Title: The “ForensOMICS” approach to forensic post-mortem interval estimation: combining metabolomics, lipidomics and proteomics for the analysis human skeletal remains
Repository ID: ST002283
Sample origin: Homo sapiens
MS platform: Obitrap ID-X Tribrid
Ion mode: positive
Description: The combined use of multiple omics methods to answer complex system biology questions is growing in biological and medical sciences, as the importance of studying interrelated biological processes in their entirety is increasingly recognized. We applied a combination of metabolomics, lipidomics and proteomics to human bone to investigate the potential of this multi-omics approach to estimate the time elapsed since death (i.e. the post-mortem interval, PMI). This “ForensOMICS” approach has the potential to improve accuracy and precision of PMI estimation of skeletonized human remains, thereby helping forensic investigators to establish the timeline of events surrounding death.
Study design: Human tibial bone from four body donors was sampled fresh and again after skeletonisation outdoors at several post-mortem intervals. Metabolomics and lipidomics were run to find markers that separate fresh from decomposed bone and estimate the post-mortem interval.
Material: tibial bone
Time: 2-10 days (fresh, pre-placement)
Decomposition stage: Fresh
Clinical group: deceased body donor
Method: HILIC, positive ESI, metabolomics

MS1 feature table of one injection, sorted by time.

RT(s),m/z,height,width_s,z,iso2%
119,923.6332,3.2e5,4,-,-
119,673.9943,3.1e5,3,-,-
119,637.1125,2.9e5,3,-,-
119,164.8721,2.5e5,2,-,-
119,866.0941,2.4e5,5,-,-
119,159.3689,2.2e5,3,-,-
119,164.8686,2.2e5,3,-,-
119,159.4909,1.9e5,2,-,-
119,159.4941,1.6e5,2,-,-
120,592.9252,4.1e5,7,-,-
120,702.5010,2.2e5,4,-,-
120,888.1085,1.6e5,5,-,-
120,674.4852,3.5e5,4,-,-
120,609.3782,2.3e5,4,2,-
120,170.3719,1.4e5,4,-,-
121,609.9362,3.6e5,4,-,-
121,469.2943,3.0e5,5,-,-
121,597.7495,2.6e5,5,-,-
121,452.3569,2.4e5,2,-,-
121,666.1287,2.2e5,5,-,-
121,175.8751,1.4e5,3,-,-
121,176.0007,1.0e5,3,-,-
122,658.9651,2.9e5,3,-,-
122,181.5038,9.8e4,3,-,-
123,491.3079,4.1e5,3,2,-
123,761.5433,3.4e5,5,2,-
123,739.5319,3.3e5,5,2,-
123,680.9798,2.8e5,4,-,-
123,653.4053,1.9e5,3,2,-
123,388.2539,1.9e5,7,-,-
123,496.3835,1.7e5,2,-,-
123,186.8861,1.3e5,3,-,-
123,181.3784,1.2e5,3,-,-
123,386.2895,1.0e5,4,-,-
123,520.0440,4.3e5,4,-,-
123,513.6991,3.3e5,4,-,-
123,513.3204,2.7e5,6,2,-
123,746.5276,1.9e5,4,-,-
123,256.1897,1.4e5,3,-,-
123,329.0038,9.9e4,3,-,-
124,702.9931,3.1e5,3,-,-
124,192.5103,7.9e4,3,-,-
124,784.0600,2.5e5,5,-,-
124,540.4091,1.5e5,3,-,-
124,277.2152,1.1e5,4,-,-
124,192.3850,1.1e5,3,-,-
125,535.3329,3.8e5,3,2,-
125,513.3644,3.7e5,2,-,-
125,761.0302,3.5e5,4,-,-
125,725.0048,2.9e5,4,-,-
125,806.0734,2.2e5,5,-,-
125,335.2206,2.0e5,4,-,-
125,740.5240,1.8e5,2,-,-
125,192.3893,1.3e5,3,-,-
126,242.1743,1.9e5,5,-,-
126,491.3719,1.7e5,3,-,-
126,557.3470,3.2e5,5,2,-
126,504.0224,2.8e5,3,3,-
126,199.1070,1.8e5,10,-,-
127,872.1111,3.8e5,3,-,-
127,556.4029,3.5e5,2,-,-
127,849.5960,3.1e5,5,-,-
127,816.5486,2.0e5,5,-,-
127,698.4897,2.0e5,4,-,-
127,254.1745,1.7e5,6,-,-
127,388.2683,1.4e5,10,-,-
128,548.0482,3.9e5,5,-,-
128,586.7425,3.6e5,5,3,-
128,562.7228,2.7e5,5,-,-
129,763.5266,4.3e5,5,2,-
129,785.5402,3.3e5,5,-,-
129,529.7050,2.8e5,5,3,-
129,544.3802,2.8e5,4,-,-
129,400.3049,2.1e5,3,-,-
129,601.7537,2.1e5,3,3,-
129,623.3853,2.0e5,4,2,-
129,374.2895,2.0e5,6,-,-
129,372.2208,1.9e5,3,-,-
129,238.0922,9.3e4,3,-,-
130,377.2296,4.4e5,6,-,-
130,313.2363,3.2e5,3,-,-
130,301.2151,3.1e5,6,-,-
130,331.2468,3.1e5,6,-,-
130,333.2049,2.2e5,7,-,-
130,644.9577,2.2e5,3,-,-
130,337.2367,2.1e5,3,-,-
130,111.0912,2.0e5,2,-,-
130,270.1691,1.6e5,3,-,-
130,894.1267,1.5e5,3,-,-
130,601.4144,1.1e5,4,-,-
130,577.3999,3.8e5,3,-,-
130,376.3054,2.5e5,5,-,-
130,214.1431,2.4e5,2,-,-
130,275.1998,1.9e5,5,-,-
130,616.7624,1.7e5,3,-,-
130,788.6070,1.2e5,8,-,-
131,335.2206,4.3e5,5,-,-
131,666.9711,2.1e5,3,-,-
131,317.2101,2.0e5,4,-,-
131,198.1481,2.0e5,4,-,-
